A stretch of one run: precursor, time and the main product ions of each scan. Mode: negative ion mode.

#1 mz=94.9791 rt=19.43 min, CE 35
peak_mz | norm. int.
:--- | :---
76.9684 | 100
94.9791 | 49
58.9704 | 3

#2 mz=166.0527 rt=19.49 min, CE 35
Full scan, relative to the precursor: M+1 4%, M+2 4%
peak_mz | norm. int.
:--- | :---
166.0527 | 100
79.9557 | 35
80.9635 | 3

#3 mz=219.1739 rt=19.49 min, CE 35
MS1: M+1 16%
peak_mz | norm. int.
:--- | :---
219.1740 | 100
136.7360 | 1
168.2365 | 1
79.9649 | 1

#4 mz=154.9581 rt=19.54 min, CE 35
peak_mz | norm. int.
:--- | :---
154.9581 | 100
136.9474 | 7

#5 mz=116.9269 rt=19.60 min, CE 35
peak_mz | norm. int.
:--- | :---
116.9268 | 100
99.9241 | 21
73.0279 | 1

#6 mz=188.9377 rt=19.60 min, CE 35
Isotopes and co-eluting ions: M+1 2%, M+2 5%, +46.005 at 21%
peak_mz | norm. int.
:--- | :---
188.9375 | 100
56.9943 | 46
114.9634 | 46
148.9597 | 12
59.9836 | 12
139.9364 | 7
82.9734 | 7
158.1870 | 5

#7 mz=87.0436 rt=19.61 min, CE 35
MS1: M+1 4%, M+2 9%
peak_mz | norm. int.
:--- | :---
87.0435 | 100
74.3161 | 5
84.9635 | 4
71.8377 | 4
78.9831 | 4
59.5147 | 3
52.8025 | 3

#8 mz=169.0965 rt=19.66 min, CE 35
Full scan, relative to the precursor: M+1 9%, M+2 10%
peak_mz | norm. int.
:--- | :---
169.0967 | 100
125.0959 | 7
94.9913 | 5
123.0624 | 3

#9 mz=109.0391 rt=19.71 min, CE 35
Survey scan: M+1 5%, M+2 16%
peak_mz | norm. int.
:--- | :---
50.1391 | 100
80.1189 | 90
52.0993 | 82
80.5601 | 77

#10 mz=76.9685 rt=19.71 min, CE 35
peak_mz | norm. int.
:--- | :---
76.9684 | 100
58.9704 | 4
59.9657 | 1

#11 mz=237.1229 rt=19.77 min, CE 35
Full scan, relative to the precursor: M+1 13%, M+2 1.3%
peak_mz | norm. int.
:--- | :---
237.1233 | 100
193.1329 | 17
148.0071 | 3

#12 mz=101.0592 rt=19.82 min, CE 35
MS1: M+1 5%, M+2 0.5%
peak_mz | norm. int.
:--- | :---
101.0592 | 100
74.9922 | 23
56.9942 | 6
60.9915 | 4
56.9394 | 2

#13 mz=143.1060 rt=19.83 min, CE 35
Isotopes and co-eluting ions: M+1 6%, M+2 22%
peak_mz | norm. int.
:--- | :---
143.1059 | 100
76.9896 | 26
99.0435 | 6
74.9919 | 5

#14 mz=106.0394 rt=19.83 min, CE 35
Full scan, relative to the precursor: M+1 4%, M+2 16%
peak_mz | norm. int.
:--- | :---
106.0394 | 100
65.0128 | 8
64.0176 | 7
78.0001 | 5

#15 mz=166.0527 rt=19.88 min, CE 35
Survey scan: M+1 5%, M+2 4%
peak_mz | norm. int.
:--- | :---
166.0527 | 100
79.9557 | 36
80.9635 | 3

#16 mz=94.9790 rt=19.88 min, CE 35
peak_mz | norm. int.
:--- | :---
76.9684 | 100
94.9790 | 47
58.9703 | 3

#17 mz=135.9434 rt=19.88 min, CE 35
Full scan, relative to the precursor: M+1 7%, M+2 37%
peak_mz | norm. int.
:--- | :---
109.9403 | 100
135.9433 | 70
108.0589 | 2
65.0651 | 2

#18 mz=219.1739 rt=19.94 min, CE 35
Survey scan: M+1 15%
peak_mz | norm. int.
:--- | :---
219.1740 | 100
95.6898 | 1
146.9838 | 1

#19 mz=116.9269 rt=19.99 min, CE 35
peak_mz | norm. int.
:--- | :---
116.9269 | 100
99.9242 | 22
73.0281 | 1
90.9697 | 1

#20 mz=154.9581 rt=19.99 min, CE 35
peak_mz | norm. int.
:--- | :---
154.9580 | 100
136.9475 | 7
67.9081 | 1
146.9429 | 1

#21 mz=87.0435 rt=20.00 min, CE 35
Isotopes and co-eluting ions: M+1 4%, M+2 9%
peak_mz | norm. int.
:--- | :---
87.0434 | 100
75.6142 | 4
73.0769 | 4

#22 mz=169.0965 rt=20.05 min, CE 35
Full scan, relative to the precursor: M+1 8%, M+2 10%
peak_mz | norm. int.
:--- | :---
169.0966 | 100
125.0951 | 7
71.0119 | 4
94.9911 | 4
71.0239 | 3

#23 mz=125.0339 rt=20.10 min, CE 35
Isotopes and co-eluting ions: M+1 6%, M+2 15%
peak_mz | norm. int.
:--- | :---
125.0340 | 100
122.1454 | 10
87.9693 | 9

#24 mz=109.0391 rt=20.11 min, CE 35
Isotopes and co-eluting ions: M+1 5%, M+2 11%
peak_mz | norm. int.
:--- | :---
93.7991 | 100
103.7262 | 100
89.7987 | 96
87.3256 | 87
60.4592 | 87
85.9722 | 87
59.9523 | 80

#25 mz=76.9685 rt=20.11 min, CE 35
peak_mz | norm. int.
:--- | :---
76.9684 | 100
58.9704 | 4

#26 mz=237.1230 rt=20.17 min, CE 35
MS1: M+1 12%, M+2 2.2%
peak_mz | norm. int.
:--- | :---
237.1233 | 100
193.1328 | 17
83.0925 | 3

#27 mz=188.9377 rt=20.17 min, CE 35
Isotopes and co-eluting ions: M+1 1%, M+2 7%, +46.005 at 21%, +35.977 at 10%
peak_mz | norm. int.
:--- | :---
188.9375 | 100
56.9943 | 47
114.9630 | 36
148.9601 | 18
59.9836 | 8
82.9733 | 6
91.0108 | 4
61.9026 | 4

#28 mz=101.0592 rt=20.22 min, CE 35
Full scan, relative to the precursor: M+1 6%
peak_mz | norm. int.
:--- | :---
101.0591 | 100
74.9922 | 21
56.9942 | 6
60.9914 | 4
71.0121 | 3
72.0740 | 2

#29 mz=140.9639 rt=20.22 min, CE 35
peak_mz | norm. int.
:--- | :---
74.9922 | 100
122.9658 | 3
56.9942 | 2
102.0867 | 2
100.8752 | 2
50.9679 | 2

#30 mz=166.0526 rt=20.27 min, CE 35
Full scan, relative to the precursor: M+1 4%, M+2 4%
peak_mz | norm. int.
:--- | :---
166.0525 | 100
79.9557 | 34
80.9635 | 3

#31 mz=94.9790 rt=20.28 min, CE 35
peak_mz | norm. int.
:--- | :---
76.9684 | 100
94.9791 | 48
58.9703 | 3

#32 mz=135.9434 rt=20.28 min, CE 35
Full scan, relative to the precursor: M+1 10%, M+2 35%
peak_mz | norm. int.
:--- | :---
109.9402 | 100
135.9432 | 74
88.9137 | 2
123.0469 | 2

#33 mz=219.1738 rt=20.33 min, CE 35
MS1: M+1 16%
peak_mz | norm. int.
:--- | :---
219.1740 | 100
81.5412 | 1
165.3498 | 1
63.9354 | 1

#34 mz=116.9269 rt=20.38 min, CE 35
peak_mz | norm. int.
:--- | :---
116.9268 | 100
99.9241 | 21
73.0280 | 1
90.9695 | 1

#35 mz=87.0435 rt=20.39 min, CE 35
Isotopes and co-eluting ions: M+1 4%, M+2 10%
peak_mz | norm. int.
:--- | :---
87.0435 | 100
74.3683 | 4
66.6239 | 4
54.1303 | 4
61.3006 | 4
63.8763 | 4
51.4008 | 3

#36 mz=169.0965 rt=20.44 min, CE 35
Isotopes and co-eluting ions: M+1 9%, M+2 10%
peak_mz | norm. int.
:--- | :---
169.0967 | 100
125.0958 | 8
94.9915 | 7
150.9368 | 4
155.0302 | 4

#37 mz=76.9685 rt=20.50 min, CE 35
peak_mz | norm. int.
:--- | :---
76.9685 | 100
58.9704 | 4

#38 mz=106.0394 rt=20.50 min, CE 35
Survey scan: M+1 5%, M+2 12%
peak_mz | norm. int.
:--- | :---
106.0395 | 100
65.0129 | 12
64.0176 | 8
87.9236 | 7
90.8791 | 4
72.9559 | 4
59.9948 | 4

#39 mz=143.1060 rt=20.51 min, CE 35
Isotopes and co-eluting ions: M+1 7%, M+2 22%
peak_mz | norm. int.
:--- | :---
143.1059 | 100
76.9898 | 28
99.0435 | 8
88.0183 | 6
78.9981 | 5
103.8540 | 5

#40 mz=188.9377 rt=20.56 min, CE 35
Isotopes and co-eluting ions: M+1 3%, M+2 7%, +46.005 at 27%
peak_mz | norm. int.
:--- | :---
188.9377 | 100
56.9942 | 46
114.9631 | 42
148.9596 | 18
82.9734 | 12
59.9836 | 11
175.9769 | 4
99.0415 | 4

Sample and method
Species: Homo sapiens
Mass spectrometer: Thermo Q Exactive Orbitrap
Time: day 3
Treatment: IL-2 and IL-15 stimulation
Material: primary NK cells from blood
Title: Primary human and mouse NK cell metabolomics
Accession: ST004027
